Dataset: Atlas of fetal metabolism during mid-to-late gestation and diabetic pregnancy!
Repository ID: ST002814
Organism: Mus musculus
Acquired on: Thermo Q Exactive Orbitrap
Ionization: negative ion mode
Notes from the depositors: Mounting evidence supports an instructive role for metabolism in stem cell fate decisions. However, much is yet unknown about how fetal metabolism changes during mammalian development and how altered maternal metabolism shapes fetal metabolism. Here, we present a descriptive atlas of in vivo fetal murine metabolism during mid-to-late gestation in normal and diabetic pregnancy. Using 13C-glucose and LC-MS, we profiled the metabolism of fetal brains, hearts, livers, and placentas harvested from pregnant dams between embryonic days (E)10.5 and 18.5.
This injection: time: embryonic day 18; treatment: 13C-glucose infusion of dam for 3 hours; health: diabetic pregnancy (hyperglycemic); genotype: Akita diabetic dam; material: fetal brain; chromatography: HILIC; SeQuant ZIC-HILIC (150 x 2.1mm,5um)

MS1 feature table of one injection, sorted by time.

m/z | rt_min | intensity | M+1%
163.070 | 3.37 | 7.0e4 | -
218.114 | 3.37 | 5.8e4 | -
254.079 | 3.37 | 4.8e4 | -
309.112 | 3.37 | 4.3e4 | -
219.100 | 3.37 | 2.5e4 | -
94.969 | 3.37 | 2.2e4 | -
237.054 | 3.37 | 1.8e4 | -
410.041 | 3.37 | 1.7e4 | -
171.076 | 3.37 | 1.6e4 | -
407.146 | 3.37 | 1.4e4 | -
322.076 | 3.42 | 1.4e5 | 9
163.017 | 3.42 | 8.8e4 | -
262.067 | 3.42 | 6.1e4 | -
218.140 | 3.42 | 5.8e4 | -
215.066 | 3.42 | 5.3e4 | -
218.094 | 3.42 | 5.1e4 | -
456.234 | 3.42 | 4.3e4 | -
459.195 | 3.42 | 4.2e4 | -
321.080 | 3.42 | 4.0e4 | -
257.077 | 3.42 | 3.9e4 | -
336.898 | 3.42 | 3.7e4 | 25
445.199 | 3.42 | 3.7e4 | -
179.034 | 3.42 | 3.5e4 | -
399.057 | 3.42 | 3.3e4 | -
256.059 | 3.42 | 3.1e4 | -
266.089 | 3.42 | 2.8e4 | -
182.045 | 3.42 | 2.4e4 | -
218.146 | 3.42 | 2.3e4 | -
436.113 | 3.42 | 2.1e4 | -
392.119 | 3.42 | 2.0e4 | -
478.030 | 3.42 | 2.0e4 | -
256.077 | 3.42 | 1.7e4 | -
136.006 | 3.42 | 1.7e4 | -
218.120 | 3.42 | 1.5e4 | -
259.920 | 3.42 | 1.4e4 | -
434.213 | 3.42 | 1.3e4 | -
392.068 | 3.47 | 2.4e5 | 15
132.011 | 3.47 | 2.0e5 | -
400.053 | 3.47 | 1.2e5 | 16
429.190 | 3.47 | 1.0e5 | -
182.930 | 3.47 | 3.8e4 | -
160.006 | 3.47 | 2.1e4 | -
470.044 | 3.47 | 1.8e4 | -
225.087 | 3.47 | 1.4e4 | -
278.041 | 3.47 | 1.3e4 | -
188.055 | 3.52 | 6.5e4 | -
146.081 | 3.52 | 5.2e4 | -
451.172 | 3.52 | 4.1e4 | -
218.117 | 3.52 | 2.7e4 | -
218.059 | 3.52 | 2.4e4 | -
197.957 | 3.52 | 2.2e4 | -
90.017 | 3.52 | 2.1e4 | -
244.099 | 3.52 | 1.9e4 | -
422.036 | 3.52 | 1.8e4 | -
208.028 | 3.52 | 1.7e4 | -
137.985 | 3.52 | 1.5e4 | -
195.032 | 3.52 | 1.5e4 | -
280.902 | 3.52 | 1.3e4 | -
258.920 | 3.58 | 6.4e4 | -
256.093 | 3.58 | 4.0e4 | -
440.140 | 3.58 | 2.1e4 | -
165.055 | 3.58 | 1.9e4 | -
470.007 | 3.58 | 1.8e4 | -
257.924 | 3.58 | 1.8e4 | -
244.129 | 3.58 | 1.8e4 | -
344.146 | 3.58 | 1.7e4 | -
200.002 | 3.58 | 1.6e4 | -
186.076 | 3.58 | 1.5e4 | -
240.098 | 3.58 | 1.4e4 | -
180.032 | 3.63 | 1.2e5 | -
182.991 | 3.63 | 1.1e5 | -
218.137 | 3.63 | 8.7e4 | -
88.039 | 3.63 | 8.0e4 | -
144.029 | 3.63 | 6.2e4 | -
221.029 | 3.63 | 3.5e4 | -
409.182 | 3.63 | 3.4e4 | -
218.020 | 3.63 | 2.8e4 | -
100.039 | 3.63 | 1.4e4 | -
173.092 | 3.63 | 1.3e4 | -
164.001 | 3.69 | 1.5e5 | -
408.114 | 3.69 | 1.1e5 | 17
218.187 | 3.69 | 6.6e4 | -
180.040 | 3.69 | 5.8e4 | -
243.134 | 3.69 | 5.3e4 | -
243.080 | 3.69 | 4.1e4 | -
167.015 | 3.69 | 3.7e4 | -
112.039 | 3.69 | 2.5e4 | -
184.968 | 3.69 | 2.0e4 | -
435.197 | 3.69 | 1.9e4 | -
133.060 | 3.69 | 1.4e4 | -
94.982 | 3.69 | 1.3e4 | -
379.015 | 3.74 | 1.7e5 | 13
161.008 | 3.74 | 1.7e5 | -
400.091 | 3.74 | 4.4e4 | -
210.985 | 3.74 | 3.6e4 | -
185.027 | 3.74 | 3.3e4 | -
370.954 | 3.74 | 3.3e4 | -
110.974 | 3.74 | 3.2e4 | -
166.046 | 3.74 | 3.0e4 | -
407.110 | 3.74 | 2.8e4 | -
202.071 | 3.74 | 2.7e4 | -
489.101 | 3.74 | 2.6e4 | -
430.095 | 3.74 | 2.1e4 | -
95.004 | 3.74 | 2.0e4 | -
174.055 | 3.74 | 2.0e4 | -
275.935 | 3.74 | 1.7e4 | -
339.982 | 3.79 | 1.9e5 | 12
166.073 | 3.79 | 8.3e4 | -
166.009 | 3.79 | 7.3e4 | -
184.967 | 3.79 | 5.1e4 | -
218.070 | 3.79 | 4.7e4 | -
166.030 | 3.79 | 4.1e4 | -
417.960 | 3.79 | 3.6e4 | -
227.991 | 3.79 | 2.5e4 | -
301.072 | 3.79 | 2.0e4 | -
148.006 | 3.79 | 2.0e4 | -
357.096 | 3.79 | 2.0e4 | -
306.026 | 3.79 | 1.7e4 | -
355.060 | 3.79 | 1.5e4 | -
250.000 | 3.79 | 1.5e4 | -
187.999 | 3.84 | 1.1e5 | -
190.017 | 3.84 | 1.1e5 | -
251.078 | 3.84 | 9.9e4 | -
165.995 | 3.84 | 8.5e4 | -
182.955 | 3.84 | 8.2e4 | -
167.016 | 3.84 | 5.6e4 | -
111.007 | 3.84 | 4.7e4 | -
355.025 | 3.84 | 3.1e4 | -
166.007 | 3.84 | 2.7e4 | -
169.061 | 3.84 | 2.7e4 | -
383.112 | 3.84 | 2.6e4 | -
327.084 | 3.84 | 2.5e4 | -
165.988 | 3.84 | 2.4e4 | -
461.966 | 3.84 | 2.3e4 | -
378.010 | 3.84 | 1.9e4 | -
184.953 | 3.84 | 1.9e4 | -
96.983 | 3.84 | 1.8e4 | -
166.004 | 3.84 | 1.7e4 | -
333.042 | 3.84 | 1.5e4 | -
193.081 | 3.90 | 9.6e4 | -
377.105 | 3.90 | 8.1e4 | -
133.049 | 3.90 | 7.9e4 | -
100.003 | 3.90 | 4.0e4 | -
340.033 | 3.90 | 3.4e4 | -
72.992 | 3.90 | 3.1e4 | -
184.934 | 3.90 | 3.0e4 | -
184.952 | 3.90 | 2.7e4 | -
443.956 | 3.90 | 2.0e4 | -
415.138 | 3.90 | 1.9e4 | -
122.023 | 3.90 | 1.4e4 | -
79.956 | 3.95 | 1.0e5 | -
166.040 | 3.95 | 1.0e5 | -
182.934 | 3.95 | 9.5e4 | -
165.992 | 3.95 | 8.6e4 | -
166.024 | 3.95 | 6.8e4 | -
164.057 | 3.95 | 6.6e4 | -
400.160 | 3.95 | 6.0e4 | -
164.046 | 3.95 | 5.7e4 | -
164.063 | 3.95 | 3.7e4 | -
379.171 | 3.95 | 3.6e4 | -
166.047 | 3.95 | 2.6e4 | -
181.114 | 3.95 | 2.4e4 | -
216.087 | 4.00 | 1.9e5 | -
164.094 | 4.00 | 9.7e4 | -
135.044 | 4.00 | 7.4e4 | -
142.050 | 4.00 | 4.6e4 | -
203.032 | 4.00 | 4.1e4 | -
184.987 | 4.00 | 3.6e4 | -
74.023 | 4.00 | 3.4e4 | -
326.124 | 4.00 | 2.6e4 | -
182.998 | 4.00 | 2.3e4 | -
301.140 | 4.00 | 2.3e4 | -
281.125 | 4.00 | 1.6e4 | -
147.044 | 4.05 | 1.3e5 | -
182.897 | 4.05 | 9.9e4 | -
166.041 | 4.05 | 8.3e4 | -
165.960 | 4.05 | 7.1e4 | -
105.045 | 4.05 | 5.3e4 | -
110.988 | 4.05 | 5.1e4 | -
150.022 | 4.05 | 4.5e4 | -
208.060 | 4.05 | 3.8e4 | -
183.042 | 4.05 | 3.7e4 | -
181.026 | 4.05 | 3.4e4 | -
165.997 | 4.05 | 3.3e4 | -
180.985 | 4.05 | 3.0e4 | -
111.049 | 4.05 | 2.8e4 | -
351.132 | 4.05 | 2.7e4 | -
165.068 | 4.05 | 2.6e4 | -
495.116 | 4.05 | 2.6e4 | -
248.053 | 4.05 | 2.5e4 | -
287.070 | 4.05 | 2.3e4 | -
355.015 | 4.05 | 2.2e4 | -
265.044 | 4.11 | 1.9e5 | -
92.045 | 4.11 | 1.7e5 | -
454.149 | 4.11 | 1.2e5 | 21
434.140 | 4.11 | 1.2e5 | 22
182.937 | 4.11 | 9.6e4 | -
338.036 | 4.11 | 6.1e4 | -
163.039 | 4.11 | 5.9e4 | -
425.012 | 4.11 | 5.7e4 | -
392.137 | 4.11 | 5.0e4 | -
286.067 | 4.11 | 4.0e4 | -
316.120 | 4.11 | 3.5e4 | -
424.102 | 4.11 | 3.5e4 | -
292.140 | 4.11 | 3.5e4 | -
460.156 | 4.11 | 3.4e4 | -
476.130 | 4.11 | 3.1e4 | -
394.091 | 4.11 | 2.9e4 | -
204.032 | 4.11 | 2.9e4 | -
210.080 | 4.11 | 2.6e4 | -
281.017 | 4.11 | 2.5e4 | -
415.065 | 4.11 | 2.5e4 | -
430.122 | 4.11 | 2.3e4 | -
353.114 | 4.11 | 1.6e4 | -
440.097 | 4.16 | 1.1e5 | -
296.099 | 4.16 | 1.1e5 | -
279.067 | 4.16 | 7.3e4 | -
327.023 | 4.16 | 6.3e4 | -
327.044 | 4.16 | 5.4e4 | -
164.127 | 4.16 | 5.1e4 | -
340.082 | 4.16 | 4.8e4 | -
305.036 | 4.16 | 4.1e4 | -
111.050 | 4.16 | 3.7e4 | -
422.086 | 4.16 | 3.4e4 | -
112.016 | 4.16 | 3.2e4 | -
410.157 | 4.16 | 2.4e4 | -
105.054 | 4.16 | 2.3e4 | -
435.088 | 4.21 | 1.6e5 | 19
341.079 | 4.21 | 1.3e5 | -
115.019 | 4.21 | 1.1e5 | -
199.037 | 4.21 | 8.4e4 | -
487.130 | 4.21 | 7.9e4 | -
411.108 | 4.21 | 6.1e4 | -
174.040 | 4.21 | 6.1e4 | -
190.006 | 4.21 | 5.5e4 | -
198.023 | 4.21 | 3.8e4 | -
412.103 | 4.21 | 3.3e4 | -
250.075 | 4.21 | 3.0e4 | -
187.013 | 4.21 | 2.9e4 | -
110.023 | 4.21 | 2.9e4 | -
224.082 | 4.21 | 2.7e4 | -
253.086 | 4.21 | 2.6e4 | -
167.053 | 4.21 | 2.6e4 | -
182.980 | 4.21 | 2.3e4 | -
193.061 | 4.26 | 1.5e5 | -
183.030 | 4.26 | 7.3e4 | -
110.035 | 4.26 | 6.5e4 | -
192.997 | 4.26 | 5.8e4 | -
233.083 | 4.26 | 5.5e4 | -
192.066 | 4.26 | 5.4e4 | -
179.055 | 4.26 | 5.3e4 | -
133.030 | 4.26 | 5.2e4 | -
239.039 | 4.26 | 3.1e4 | -
443.106 | 4.26 | 2.8e4 | -
168.057 | 4.26 | 2.5e4 | -
148.060 | 4.26 | 2.3e4 | -
346.118 | 4.31 | 9.9e4 | -
333.093 | 4.31 | 9.5e4 | -
350.108 | 4.31 | 7.6e4 | -
437.066 | 4.31 | 7.1e4 | -
481.193 | 4.31 | 6.4e4 | -
94.049 | 4.31 | 5.7e4 | -
324.074 | 4.31 | 4.3e4 | -
258.078 | 4.31 | 3.9e4 | -
401.081 | 4.31 | 3.6e4 | -
137.026 | 4.31 | 2.5e4 | -
173.956 | 4.31 | 2.3e4 | -
230.985 | 4.31 | 1.6e4 | -
92.023 | 4.36 | 2.3e5 | -
279.038 | 4.36 | 1.8e5 | -
379.100 | 4.36 | 1.7e5 | 15
157.012 | 4.36 | 1.7e5 | -
270.975 | 4.36 | 1.5e5 | -
328.045 | 4.36 | 1.2e5 | -
413.167 | 4.36 | 1.0e5 | -
390.114 | 4.36 | 9.6e4 | -
201.056 | 4.36 | 8.3e4 | -
182.987 | 4.36 | 8.0e4 | -
287.989 | 4.36 | 7.7e4 | -
145.013 | 4.36 | 7.1e4 | -
130.068 | 4.36 | 6.5e4 | -
174.076 | 4.36 | 6.2e4 | -
93.034 | 4.36 | 5.2e4 | -
278.070 | 4.36 | 5.1e4 | -
293.051 | 4.36 | 4.7e4 | -
188.060 | 4.36 | 4.5e4 | -
300.110 | 4.36 | 4.5e4 | -
246.080 | 4.36 | 3.9e4 | -
273.985 | 4.36 | 3.5e4 | -
197.004 | 4.36 | 3.1e4 | -
172.060 | 4.36 | 2.9e4 | -
226.082 | 4.42 | 2.2e5 | 11
374.156 | 4.42 | 2.2e5 | 26
223.038 | 4.42 | 1.4e5 | -
73.028 | 4.42 | 1.2e5 | -
130.101 | 4.42 | 9.5e4 | -
217.034 | 4.42 | 9.2e4 | -
130.081 | 4.42 | 7.6e4 | -
451.146 | 4.42 | 6.7e4 | -
281.035 | 4.42 | 6.0e4 | -
291.995 | 4.42 | 5.9e4 | -
298.989 | 4.42 | 5.8e4 | -
162.022 | 4.42 | 5.1e4 | -
99.007 | 4.42 | 4.7e4 | -
269.978 | 4.42 | 4.0e4 | -
211.008 | 4.42 | 3.6e4 | -
149.054 | 4.42 | 3.4e4 | -
136.027 | 4.42 | 3.3e4 | -
136.068 | 4.42 | 2.7e4 | -
230.114 | 4.42 | 2.5e4 | -
220.146 | 4.42 | 2.3e4 | -
219.077 | 4.42 | 2.1e4 | -
92.056 | 4.47 | 2.0e5 | -
92.036 | 4.47 | 1.6e5 | -
461.151 | 4.47 | 6.8e4 | 44
339.049 | 4.47 | 4.9e4 | -
304.052 | 4.47 | 3.6e4 | -
151.039 | 4.47 | 3.3e4 | -
142.086 | 4.47 | 3.0e4 | -
224.021 | 4.53 | 2.5e5 | -
207.076 | 4.53 | 2.0e5 | 10
130.091 | 4.53 | 1.0e5 | -
152.050 | 4.53 | 8.9e4 | -
130.090 | 4.53 | 7.5e4 | -
270.101 | 4.53 | 6.7e4 | -
182.970 | 4.53 | 6.6e4 | -
398.087 | 4.53 | 6.0e4 | -
193.071 | 4.53 | 5.9e4 | -
151.993 | 4.53 | 5.2e4 | -
102.037 | 4.53 | 3.4e4 | -
210.080 | 4.53 | 2.7e4 | -
343.115 | 4.53 | 2.7e4 | -
217.051 | 4.53 | 2.7e4 | -
227.092 | 4.53 | 2.4e4 | -
298.023 | 4.53 | 2.3e4 | -
386.181 | 4.53 | 2.1e4 | -
135.048 | 4.53 | 2.0e4 | -
130.074 | 4.53 | 1.7e4 | -
325.967 | 4.58 | 1.4e5 | -
130.126 | 4.58 | 1.3e5 | -
79.956 | 4.58 | 1.1e5 | -
182.899 | 4.58 | 9.5e4 | -
90.004 | 4.58 | 9.1e4 | -
115.002 | 4.58 | 8.9e4 | -
153.000 | 4.58 | 7.3e4 | -
342.013 | 4.58 | 6.7e4 | -
130.106 | 4.58 | 4.4e4 | -
310.022 | 4.58 | 2.8e4 | -
142.995 | 4.58 | 2.7e4 | -
446.177 | 4.58 | 2.7e4 | -
173.092 | 4.58 | 1.9e4 | -
135.071 | 4.58 | 1.8e4 | -
240.143 | 4.58 | 1.8e4 | -
130.930 | 4.58 | 1.7e4 | -
158.117 | 4.63 | 1.9e5 | -
130.125 | 4.63 | 1.6e5 | -
372.104 | 4.63 | 1.6e5 | 18
370.091 | 4.63 | 1.3e5 | 19
152.021 | 4.63 | 1.1e5 | -
151.995 | 4.63 | 1.0e5 | -
322.113 | 4.63 | 9.8e4 | -
151.996 | 4.63 | 9.5e4 | -
169.016 | 4.63 | 8.8e4 | -
182.956 | 4.63 | 7.8e4 | -
348.090 | 4.63 | 6.3e4 | -
363.089 | 4.63 | 5.9e4 | -
130.065 | 4.63 | 5.1e4 | -
302.000 | 4.63 | 5.0e4 | -
152.998 | 4.63 | 4.2e4 | -
131.044 | 4.63 | 4.2e4 | -
151.975 | 4.63 | 4.2e4 | -
231.098 | 4.63 | 4.1e4 | -
152.027 | 4.63 | 3.9e4 | -
305.136 | 4.63 | 3.9e4 | -
152.009 | 4.63 | 3.6e4 | -
130.094 | 4.63 | 3.3e4 | -
160.124 | 4.63 | 3.2e4 | -
96.008 | 4.63 | 3.1e4 | -
106.979 | 4.63 | 2.8e4 | -
204.114 | 4.63 | 2.8e4 | -
326.018 | 4.63 | 2.8e4 | -
159.076 | 4.63 | 2.6e4 | -
166.109 | 4.63 | 2.5e4 | -
226.074 | 4.63 | 2.2e4 | -
239.064 | 4.63 | 2.0e4 | -
265.119 | 4.63 | 1.9e4 | -
200.103 | 4.63 | 1.6e4 | -
197.957 | 4.63 | 1.5e4 | -
160.097 | 4.69 | 2.4e5 | 9
202.107 | 4.69 | 2.1e5 | -
264.108 | 4.69 | 1.9e5 | 13
151.951 | 4.69 | 9.0e4 | -
196.072 | 4.69 | 8.1e4 | -
173.983 | 4.69 | 7.5e4 | -
131.083 | 4.69 | 6.0e4 | -
264.073 | 4.69 | 5.5e4 | -
411.126 | 4.69 | 5.3e4 | -
220.118 | 4.69 | 3.8e4 | -
308.073 | 4.69 | 2.9e4 | -
150.016 | 4.69 | 2.8e4 | -
